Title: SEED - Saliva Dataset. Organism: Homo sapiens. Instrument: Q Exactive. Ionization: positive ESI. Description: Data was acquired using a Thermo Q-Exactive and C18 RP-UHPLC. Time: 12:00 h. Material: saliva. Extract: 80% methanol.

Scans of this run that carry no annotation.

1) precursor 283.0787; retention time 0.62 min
  55.055 | 2
  70.066 | 4
  101.060 | 2
  108.052 | 2
  131.050 | 2
  135.964 | 2
  255.039 | 3
  265.070 | 3
  265.118 | 2
  265.154 | 3
  273.052 | 3
  283.079 | 100

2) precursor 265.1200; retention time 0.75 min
  51.066 | 5
  116.044 | 7
  165.066 | 44
  247.109 | 14
  265.118 | 100

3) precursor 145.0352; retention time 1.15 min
  78.997 | 1
  84.960 | 12
  85.028 | 1
  97.008 | 7
  99.044 | 1
  102.970 | 1
  104.009 | 3
  121.966 | 4
  122.019 | 100
  145.036 | 3

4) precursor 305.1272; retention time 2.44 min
  119.002 | 20
  163.028 | 26
  175.028 | 9
  177.043 | 50
  189.045 | 7
  191.059 | 7
  195.055 | 8
  203.059 | 19
  207.053 | 12
  217.076 | 8
  219.056 | 7
  221.070 | 61
  235.085 | 22
  247.085 | 11
  261.101 | 25
  265.096 | 8
  279.112 | 11
  305.132 | 100

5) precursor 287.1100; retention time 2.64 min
  70.066 | 4
  187.058 | 32
  208.783 | 5
  229.103 | 5
  268.147 | 5
  287.110 | 100

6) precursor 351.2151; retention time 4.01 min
  81.063 | 5
  90.977 | 9
  185.013 | 5
  194.882 | 6
  282.232 | 7
  333.204 | 7
  351.215 | 100

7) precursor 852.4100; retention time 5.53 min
  50.930 | 2
  59.050 | 3
  81.034 | 3
  87.045 | 2
  95.049 | 3
  109.028 | 4
  111.044 | 3
  125.060 | 3
  141.054 | 4
  151.066 | 2
  155.070 | 24
  163.091 | 2
  181.234 | 2
  199.096 | 3
  259.125 | 2
  278.806 | 2
  437.194 | 100
  438.196 | 45

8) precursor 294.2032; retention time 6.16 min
  59.050 | 7
  71.086 | 7
  78.035 | 5
  95.086 | 7
  123.117 | 7
  137.096 | 8
  275.200 | 10
  294.204 | 100

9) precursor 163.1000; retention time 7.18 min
  55.935 | 2
  71.930 | 3
  72.937 | 34
  89.940 | 2
  90.948 | 11
  100.024 | 4
  105.033 | 5
  112.966 | 3
  113.964 | 100
  115.943 | 1
  122.071 | 1
  123.079 | 3
  131.974 | 46
  133.953 | 2
  136.087 | 1
  146.072 | 1
  154.990 | 5
  163.098 | 41

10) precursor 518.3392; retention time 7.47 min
  57.070 | 26
  180.029 | 5
  263.047 | 30
  319.108 | 44
  375.172 | 100
  431.235 | 34
  487.295 | 25

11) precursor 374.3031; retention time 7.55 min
  57.070 | 12
  57.956 | 5
  122.000 | 6
  263.047 | 42
  273.916 | 7
  319.110 | 35
  374.305 | 100

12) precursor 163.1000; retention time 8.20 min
  55.935 | 2
  71.929 | 5
  71.940 | 3
  72.937 | 30
  81.070 | 2
  89.940 | 2
  90.948 | 10
  105.033 | 2
  107.086 | 2
  108.958 | 3
  112.967 | 4
  113.964 | 100
  122.071 | 4
  131.974 | 43
  133.953 | 4
  136.087 | 3
  154.991 | 5
  163.098 | 54

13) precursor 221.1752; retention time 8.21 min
  50.999 | 3
  81.019 | 6
  90.989 | 4
  110.925 | 5
  113.964 | 18
  122.850 | 4
  138.959 | 34
  145.077 | 5
  156.970 | 100
  176.117 | 4
  186.898 | 5
  206.088 | 4

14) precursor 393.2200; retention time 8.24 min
  79.024 | 3
  118.096 | 4
  128.829 | 4
  294.702 | 4
  307.135 | 15
  309.152 | 29
  311.166 | 18
  327.161 | 15
  329.177 | 100
  347.187 | 42
  348.188 | 4

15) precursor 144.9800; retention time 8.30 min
  62.929 | 19
  80.940 | 1
  103.956 | 11
  120.965 | 1
  121.966 | 100
  122.970 | 1
  144.982 | 6

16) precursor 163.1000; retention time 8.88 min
  55.935 | 2
  71.930 | 2
  72.937 | 28
  89.940 | 1
  90.948 | 11
  105.034 | 2
  112.967 | 2
  113.964 | 88
  115.942 | 2
  121.076 | 1
  122.071 | 8
  123.079 | 4
  131.974 | 36
  133.954 | 2
  135.092 | 2
  136.087 | 3
  154.990 | 4
  163.098 | 100

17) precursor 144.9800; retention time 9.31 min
  62.929 | 19
  103.956 | 12
  121.966 | 100
  122.970 | 1
  144.982 | 5

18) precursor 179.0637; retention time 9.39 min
  72.937 | 5
  88.022 | 5
  90.948 | 4
  91.054 | 5
  102.948 | 4
  113.964 | 6
  121.076 | 5
  131.975 | 5
  136.087 | 6
  137.071 | 8
  138.067 | 9
  138.102 | 9
  155.975 | 9
  156.970 | 7
  161.071 | 7
  179.064 | 100

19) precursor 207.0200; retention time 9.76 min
  112.127 | 1
  115.964 | 100
  116.972 | 5
  133.975 | 35
  156.991 | 4
  165.991 | 6
  184.002 | 13
  207.016 | 2

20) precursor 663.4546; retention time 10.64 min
  50.931 | 4
  57.070 | 36
  67.941 | 5
  95.107 | 5
  161.819 | 6
  327.078 | 34
  383.140 | 53
  439.203 | 59
  495.267 | 100
  551.332 | 40
  607.395 | 8

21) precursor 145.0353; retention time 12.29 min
  62.930 | 6
  78.997 | 2
  84.960 | 10
  97.008 | 7
  102.970 | 2
  103.956 | 4
  104.009 | 3
  118.968 | 1
  121.966 | 34
  122.019 | 100
  140.030 | 2
  145.035 | 3
